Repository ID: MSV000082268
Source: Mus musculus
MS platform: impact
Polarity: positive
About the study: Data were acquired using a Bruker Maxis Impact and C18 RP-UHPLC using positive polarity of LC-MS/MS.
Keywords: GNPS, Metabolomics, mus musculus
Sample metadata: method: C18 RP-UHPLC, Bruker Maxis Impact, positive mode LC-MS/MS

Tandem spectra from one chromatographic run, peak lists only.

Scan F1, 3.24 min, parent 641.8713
m/z (Th)                relative abundance (%)
-----------------------------------------------
86.095                  3
101.069                 3
120.082                 3
129.100                 4
130.050                 6
136.074                 2
147.076                 24
148.080                 4
157.100                 3
169.134                 4
171.115                 2
173.129                 18
185.092                 5
198.125                 3
201.124                 11
205.115                 7
211.146                 3
216.099                 3
216.134                 4
227.103                 10
242.153                 3
244.129                 100
245.131                 13
270.181                 11
285.121                 3
302.171                 33
303.175                 9
313.217                 3
326.190                 2
341.222                 5
373.208                 6
416.215                 2
440.253                 3
503.245                 4
530.300                 3
627.347                 2

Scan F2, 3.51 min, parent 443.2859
m/z (Th)                relative abundance (%)
-----------------------------------------------
70.067                  15
86.095                  12
120.081                 23
129.101                 11
132.101                 5
136.075                 20
144.084                 5
146.116                 9
159.089                 11
170.060                 12
173.128                 39
183.148                 20
185.162                 9
187.083                 5
213.156                 13
243.170                 100
244.173                 15
359.126                 15
377.140                 10

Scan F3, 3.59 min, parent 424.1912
m/z (Th)                relative abundance (%)
-----------------------------------------------
120.081                 9
124.076                 11
131.004                 3
180.102                 100
181.106                 10
303.170                 17

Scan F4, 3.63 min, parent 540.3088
m/z (Th)                relative abundance (%)
-----------------------------------------------
70.064                  5
72.079                  2
86.096                  7
110.072                 2
120.081                 2
126.054                 2
129.103                 2
136.074                 3
152.104                 2
166.087                 2
169.134                 3
173.128                 4
180.102                 2
183.150                 3
187.143                 7
197.128                 24
198.127                 2
200.137                 2
201.125                 3
211.145                 3
215.137                 7
216.131                 2
226.123                 3
229.155                 100
230.156                 12
282.152                 2
296.196                 8
328.222                 4
330.204                 2
340.162                 5
427.254                 3
428.249                 2
453.253                 2
454.255                 2
522.232                 3

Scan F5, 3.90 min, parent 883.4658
m/z (Th)                relative abundance (%)
-----------------------------------------------
120.081                 4
136.074                 9
147.074                 9
173.128                 12
201.123                 58
202.125                 7
217.135                 13
244.128                 100
245.128                 15
255.174                 6
261.121                 6
300.190                 54
301.196                 13
435.259                 7
463.253                 12
530.285                 7
616.305                 7
652.340                 12
652.843                 10
708.380                 4
733.871                 13
734.384                 10
783.924                 4
788.443                 5
816.443                 8
817.442                 4
883.464                 21

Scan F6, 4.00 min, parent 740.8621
m/z (Th)                relative abundance (%)
-----------------------------------------------
70.065                  9
129.103                 4
166.085                 9
167.080                 6
181.096                 5
185.092                 16
199.107                 4
209.088                 5
217.132                 26
218.134                 4
226.154                 26
227.156                 4
233.096                 26
245.127                 9
261.090                 9
263.139                 100
264.142                 15
300.193                 5
326.173                 7
340.131                 5
374.170                 5
389.219                 10
417.218                 3
479.757                 4
480.257                 5
489.240                 4
554.243                 8
585.342                 5
588.304                 5
610.823                 4
611.323                 10
611.817                 4
633.339                 7
634.339                 4
714.384                 15
715.384                 4

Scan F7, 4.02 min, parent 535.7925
m/z (Th)                relative abundance (%)
-----------------------------------------------
70.065                  3
86.095                  5
126.021                 14
128.017                 4
141.100                 5
146.116                 8
147.113                 4
148.003                 100
155.080                 5
159.118                 4
161.134                 4
171.121                 3
186.123                 8
199.150                 4
208.063                 3
284.125                 11
319.242                 6
320.242                 4
337.252                 20
338.257                 5
355.262                 14
369.208                 4
377.249                 5
395.254                 8
397.211                 9
413.267                 5
462.268                 28
463.267                 5
464.268                 6
480.277                 19
481.283                 11
484.246                 13
502.260                 27
503.269                 5
520.269                 15
521.274                 5

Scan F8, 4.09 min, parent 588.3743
m/z (Th)                relative abundance (%)
-----------------------------------------------
86.095                  2
120.080                 3
183.148                 6
211.144                 8
212.145                 1
217.135                 3
231.169                 1
245.128                 11
246.130                 2
324.225                 1
325.233                 2
343.165                 100
344.169                 14
345.167                 1
358.212                 4
441.308                 3
443.301                 1
466.233                 6
467.241                 7
468.250                 3
471.299                 2
552.234                 3
570.239                 2
588.376                 4

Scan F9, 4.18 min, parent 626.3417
m/z (Th)                relative abundance (%)
-----------------------------------------------
86.093                  3
120.079                 14
169.097                 2
217.135                 3
219.149                 15
245.132                 3
247.138                 6
326.171                 4
365.217                 4
415.970                 3
456.988                 3
477.995                 3
478.987                 3
503.266                 3
540.006                 5
541.007                 11
542.009                 3
558.014                 3
559.026                 4
622.027                 5
623.030                 100
624.031                 23

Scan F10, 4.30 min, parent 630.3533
m/z (Th)                relative abundance (%)
-----------------------------------------------
70.064                  9
110.069                 7
127.083                 6
142.088                 6
183.148                 6
187.106                 35
215.104                 16
223.155                 8
229.154                 100
230.160                 13
244.094                 12
251.156                 6
327.085                 15
328.084                 5
344.151                 4
365.197                 4
458.190                 7
467.246                 5
543.278                 5
555.247                 4
571.273                 9
607.318                 6

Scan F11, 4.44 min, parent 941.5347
m/z (Th)                relative abundance (%)
-----------------------------------------------
136.074                 71
169.134                 18
181.097                 39
197.128                 13
211.142                 24
231.171                 21
240.100                 9
258.109                 12
264.132                 10
275.100                 18
292.129                 100
293.131                 17
324.226                 10
326.169                 11
404.145                 9
421.174                 85
422.170                 23
441.304                 31
518.221                 10
559.329                 16
615.876                 19
617.293                 19
730.380                 22
730.952                 20
731.371                 16
731.450                 23
731.952                 11
769.411                 12
787.399                 14
825.961                 17
826.455                 13
826.954                 12
882.491                 16
882.991                 14
883.489                 9
941.533                 86

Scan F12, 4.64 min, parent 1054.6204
m/z (Th)                relative abundance (%)
-----------------------------------------------
136.074                 30
181.097                 12
199.181                 24
211.143                 15
227.176                 51
231.169                 11
258.108                 21
292.129                 51
324.229                 9
371.191                 7
390.239                 23
405.215                 12
407.265                 14
421.172                 48
422.174                 8
441.307                 43
442.310                 10
518.298                 31
519.295                 9
534.256                 24
619.344                 18
647.339                 75
648.343                 31
730.950                 13
731.449                 8
843.461                 16
898.553                 8
939.039                 17
939.538                 15
940.040                 11
941.037                 9
956.544                 17
957.550                 9
995.582                 16
996.083                 12
1054.621                100

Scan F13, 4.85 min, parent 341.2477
m/z (Th)                relative abundance (%)
-----------------------------------------------
93.069                  10
105.069                 20
107.085                 23
119.085                 25
121.101                 13
131.086                 16
133.099                 26
135.117                 11
143.083                 14
145.100                 33
147.116                 34
157.100                 14
159.116                 29
161.132                 15
169.102                 10
171.117                 69
172.121                 10
173.132                 49
185.131                 29
187.148                 25
197.131                 22
199.148                 38
213.127                 14
213.164                 30
227.177                 13
231.137                 16
233.153                 20
239.180                 18
245.155                 12
247.167                 17
254.203                 17
259.170                 12
279.209                 9
281.227                 35
323.237                 10
341.248                 100

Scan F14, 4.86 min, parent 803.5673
m/z (Th)                relative abundance (%)
-----------------------------------------------
159.116                 1
231.139                 1
281.226                 1
323.238                 6
324.240                 1
341.248                 100
342.251                 22
343.254                 3
355.263                 8
356.269                 2
359.258                 58
360.262                 12
361.262                 1
373.274                 6
374.278                 1
377.270                 8
378.273                 2
412.305                 9
413.309                 1
789.550                 1

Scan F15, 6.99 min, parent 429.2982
m/z (Th)                relative abundance (%)
-----------------------------------------------
121.100                 4
135.114                 6
147.117                 7
149.098                 5
201.167                 5
339.217                 5
357.233                 4
375.242                 6
413.236                 7
429.298                 100

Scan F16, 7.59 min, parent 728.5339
m/z (Th)                relative abundance (%)
-----------------------------------------------
197.118                 5
206.121                 10
243.142                 5
337.203                 8
374.260                 16
374.760                 15
375.261                 6
377.265                 100
378.269                 9
393.223                 3

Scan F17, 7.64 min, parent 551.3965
m/z (Th)                relative abundance (%)
-----------------------------------------------
81.069                  3
95.085                  4
109.099                 3
112.027                 4
121.099                 3
123.116                 4
131.000                 15
135.117                 3
137.132                 3
149.011                 23
161.133                 2
163.151                 2
167.023                 10
197.119                 26
206.124                 32
223.047                 4
243.143                 17
245.225                 2
263.237                 11
264.240                 2
319.194                 17
320.199                 3
337.205                 81
337.272                 7
338.208                 15
338.277                 3
339.216                 3
341.195                 3
355.216                 12
356.218                 4
374.258                 100
374.760                 54
375.261                 13
375.767                 2
376.252                 3
393.230                 8

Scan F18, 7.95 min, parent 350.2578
m/z (Th)                relative abundance (%)
-----------------------------------------------
112.028                 8
131.000                 25
149.011                 32
167.020                 19
223.049                 22
231.146                 7
295.190                 11
313.204                 33
314.208                 9
331.216                 100
332.220                 10

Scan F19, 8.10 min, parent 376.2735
m/z (Th)                relative abundance (%)
-----------------------------------------------
83.086                  3
95.085                  4
112.027                 10
121.099                 7
131.001                 18
135.116                 7
149.012                 26
149.130                 4
167.022                 9
207.133                 6
223.047                 13
244.150                 11
247.241                 3
265.251                 5
321.211                 22
322.217                 10
339.221                 100
339.287                 6
340.226                 24
341.232                 4
357.231                 45
358.233                 8
376.278                 4

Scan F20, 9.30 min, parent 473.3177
m/z (Th)                relative abundance (%)
-----------------------------------------------
249.068                 25
250.070                 3
305.130                 55
306.131                 10
307.132                 2
361.193                 100
362.197                 23
363.197                 4
417.257                 19
418.259                 3
473.316                 3

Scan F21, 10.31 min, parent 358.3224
m/z (Th)                relative abundance (%)
-----------------------------------------------
161.094                 7
203.142                 13
205.159                 5
217.158                 4
219.174                 100
220.178                 8
245.193                 5
273.219                 12
274.226                 5
343.297                 16

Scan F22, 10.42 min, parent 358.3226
m/z (Th)                relative abundance (%)
-----------------------------------------------
115.962                 5
161.096                 6
163.109                 3
164.113                 3
203.142                 11
204.145                 4
205.159                 7
217.162                 4
219.174                 100
220.179                 20
245.189                 4
273.223                 12
343.302                 18
344.302                 4

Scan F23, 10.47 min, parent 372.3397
m/z (Th)                relative abundance (%)
-----------------------------------------------
217.160                 28
218.166                 5
233.189                 100
234.192                 18
357.313                 5

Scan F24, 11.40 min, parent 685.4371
m/z (Th)                relative abundance (%)
-----------------------------------------------
190.902                 4
685.437                 100
